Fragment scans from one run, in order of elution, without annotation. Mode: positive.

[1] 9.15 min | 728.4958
97.0629 / 1
117.0914 / 1
121.1001 / 1
184.0729 / 17
339.2856 / 12
340.2940 / 3
341.2965 / 1
389.2494 / 1
390.2710 / 1
430.8429 / 1
447.3006 / 1
587.5274 / 1
618.7626 / 1
682.4833 / 1
725.1157 / 1
725.4957 / 2
725.8347 / 2
726.1630 / 3
726.5268 / 1
728.4929 / 100

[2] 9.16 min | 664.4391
184.0783 / 6
283.2623 / 34
311.2933 / 27
460.8089 / 6
661.7488 / 5
662.0754 / 7
662.4326 / 7
664.4302 / 100

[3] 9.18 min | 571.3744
300.8771 / 5
322.8617 / 16
390.8547 / 9
460.8035 / 7
461.8065 / 5
569.3032 / 5
571.3751 / 100

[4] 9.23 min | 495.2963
90.9729 / 9
158.9627 / 20
220.9339 / 5
226.9497 / 15
360.8476 / 5
400.8402 / 7
451.2414 / 6
495.2950 / 100

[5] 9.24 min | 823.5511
146.9813 / 6
184.0730 / 74
185.0721 / 3
226.9500 / 4
637.4830 / 6
756.5509 / 3
761.4686 / 4
762.4779 / 3
820.5273 / 8
820.6056 / 4
820.8614 / 4
821.1912 / 4
821.5174 / 5
821.5895 / 14
823.5515 / 100

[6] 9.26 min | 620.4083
288.9240 / 4
289.9394 / 4
291.9368 / 4
331.9496 / 11
333.9460 / 5
351.9568 / 6
373.9615 / 4
393.9657 / 21
413.9761 / 9
415.9681 / 13
455.9829 / 18
457.9804 / 4
475.9908 / 18
477.9826 / 28
539.9996 / 100
541.0078 / 12
558.0110 / 26
620.4050 / 66

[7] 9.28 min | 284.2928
70.0660 / 6
80.9460 / 4
84.0812 / 10
98.0982 / 4
266.2827 / 11
284.2925 / 100

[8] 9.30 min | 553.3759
226.9512 / 5
415.2745 / 5
550.6229 / 36
551.3491 / 8
551.6221 / 18
553.3779 / 100

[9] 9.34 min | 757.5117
146.9796 / 14
184.0722 / 80
185.0748 / 5
551.4967 / 5
573.4818 / 6
697.4668 / 8
757.5104 / 100

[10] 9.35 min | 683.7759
283.2607 / 5
311.2925 / 24
312.2953 / 4
398.3603 / 9
681.1012 / 4
683.7804 / 100

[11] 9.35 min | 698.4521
184.0721 / 54
185.0763 / 4
226.9510 / 6
311.2920 / 100
312.2973 / 17
630.4447 / 5
696.6426 / 30
698.4550 / 34

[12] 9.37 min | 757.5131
146.9797 / 7
184.0722 / 59
185.0742 / 4
551.4943 / 3
573.4786 / 4
697.4691 / 5
698.4718 / 3
757.5106 / 100

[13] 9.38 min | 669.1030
226.9516 / 7
283.2608 / 59
284.2642 / 11
311.2912 / 52
312.2971 / 12
666.4196 / 4
666.7529 / 4
669.1049 / 100

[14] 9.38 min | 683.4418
311.2940 / 18
312.2916 / 6
398.3585 / 12
683.4420 / 100

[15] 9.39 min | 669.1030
226.9489 / 4
283.2609 / 69
284.2628 / 16
297.2764 / 4
311.2921 / 74
312.2950 / 17
666.4263 / 5
669.1027 / 100

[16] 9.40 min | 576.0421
240.9194 / 4
322.8641 / 7
574.4086 / 4
576.0453 / 100

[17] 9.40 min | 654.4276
226.9540 / 5
283.2608 / 7
651.4058 / 6
651.7382 / 7
654.4297 / 100

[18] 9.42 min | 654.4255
226.9502 / 5
283.2648 / 5
520.7726 / 3
651.4039 / 4
651.4488 / 3
654.4274 / 100

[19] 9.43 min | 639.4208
184.0729 / 5
226.9499 / 4
322.8608 / 4
362.8580 / 4
390.8505 / 12
430.8417 / 4
458.8427 / 4
460.8030 / 6
637.0616 / 7
637.4041 / 5
639.4155 / 100

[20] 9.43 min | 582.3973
106.9496 / 4
158.9633 / 9
226.9540 / 5
240.9162 / 15
242.9217 / 5
280.9072 / 5
308.9036 / 8
312.8741 / 6
330.8782 / 13
348.8924 / 11
398.8662 / 9
422.8182 / 4
450.8166 / 6
582.3968 / 100

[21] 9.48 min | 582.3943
226.9490 / 3
240.9140 / 10
280.9105 / 4
308.9032 / 5
330.8786 / 5
348.8950 / 4
422.8181 / 3
582.3982 / 100

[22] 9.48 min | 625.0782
539.9990 / 11
622.0211 / 100
623.0241 / 18
625.0778 / 7

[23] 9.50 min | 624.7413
477.9850 / 5
539.9979 / 10
622.0204 / 100
623.0237 / 17
624.7434 / 11

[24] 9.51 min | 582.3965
158.9607 / 4
226.9497 / 6
240.9178 / 8
243.9388 / 4
308.9034 / 7
330.8844 / 7
348.8989 / 4
352.8268 / 3
398.8736 / 3
400.8373 / 3
450.8168 / 3
582.3971 / 100

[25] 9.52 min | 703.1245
184.0717 / 100
185.0724 / 6
226.9486 / 21
362.9218 / 5
703.1252 / 43

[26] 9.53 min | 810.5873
146.9799 / 4
184.0714 / 100
185.0744 / 6
207.9963 / 10
808.5428 / 23
809.0457 / 22
810.5923 / 12

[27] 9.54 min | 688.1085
640.0837 / 8
655.4457 / 7
684.9639 / 6
685.4250 / 19
685.9603 / 6
686.4354 / 19
688.1102 / 100

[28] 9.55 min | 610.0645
104.1061 / 23
184.0710 / 47
185.0743 / 6
425.3961 / 4
608.4534 / 20
610.0640 / 100

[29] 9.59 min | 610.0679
86.0967 / 3
104.1052 / 11
184.0720 / 41
608.4519 / 13
610.0651 / 100

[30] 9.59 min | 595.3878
184.8879 / 4
252.8735 / 6
460.8055 / 4
595.3910 / 100

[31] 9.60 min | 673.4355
184.0683 / 6
226.9449 / 8
283.2633 / 7
284.2608 / 8
285.2604 / 5
311.2907 / 9
312.2982 / 10
670.4548 / 4
670.7480 / 5
671.0925 / 6
671.4205 / 6
671.4985 / 5
671.9181 / 4
673.4372 / 100

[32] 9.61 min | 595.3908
158.9621 / 3
184.8875 / 4
252.8720 / 5
595.3883 / 100

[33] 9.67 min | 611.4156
184.0705 / 21
185.0741 / 3
283.2580 / 3
362.8136 / 5
608.4573 / 7
609.3870 / 4
609.4588 / 5
611.4155 / 100

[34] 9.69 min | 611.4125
184.0708 / 14
608.4549 / 3
609.4039 / 2
611.4131 / 100

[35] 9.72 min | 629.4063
90.9762 / 6
158.9601 / 4
226.9496 / 9
322.8587 / 4
571.3600 / 19
572.3583 / 4
627.8915 / 15
629.4067 / 100

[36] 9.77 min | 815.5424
146.9802 / 2
184.0703 / 50
185.0749 / 7
207.9954 / 14
605.5311 / 3
627.5353 / 4
628.5251 / 3
629.5468 / 2
811.5800 / 2
812.5109 / 4
812.5889 / 2
815.5462 / 100

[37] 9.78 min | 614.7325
611.4127 / 48
611.9172 / 30
612.4171 / 30
612.9126 / 6
614.7347 / 100

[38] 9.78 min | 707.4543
99.0778 / 6
184.0726 / 16
226.9480 / 8
227.9474 / 5
311.2907 / 11
390.8497 / 7
458.8349 / 5
704.4225 / 11
704.9230 / 7
705.4335 / 5
705.9385 / 4
707.4568 / 100

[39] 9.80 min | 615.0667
611.4179 / 7
611.9128 / 9
612.4138 / 6
615.0650 / 100

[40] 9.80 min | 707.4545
184.0688 / 8
226.9517 / 13
311.2913 / 19
330.8833 / 7
362.8525 / 6
390.8513 / 9
430.8385 / 8
458.8312 / 6
498.8239 / 6
704.9366 / 11
705.0912 / 7
705.4650 / 8
707.4559 / 100

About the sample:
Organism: Mus musculus
Instrument: impact
Preparation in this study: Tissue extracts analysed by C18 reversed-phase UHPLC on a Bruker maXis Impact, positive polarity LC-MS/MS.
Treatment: Trichomonas colonization
Method: C18 RP-UHPLC positive maXis Impact
Material: cervix
Tags: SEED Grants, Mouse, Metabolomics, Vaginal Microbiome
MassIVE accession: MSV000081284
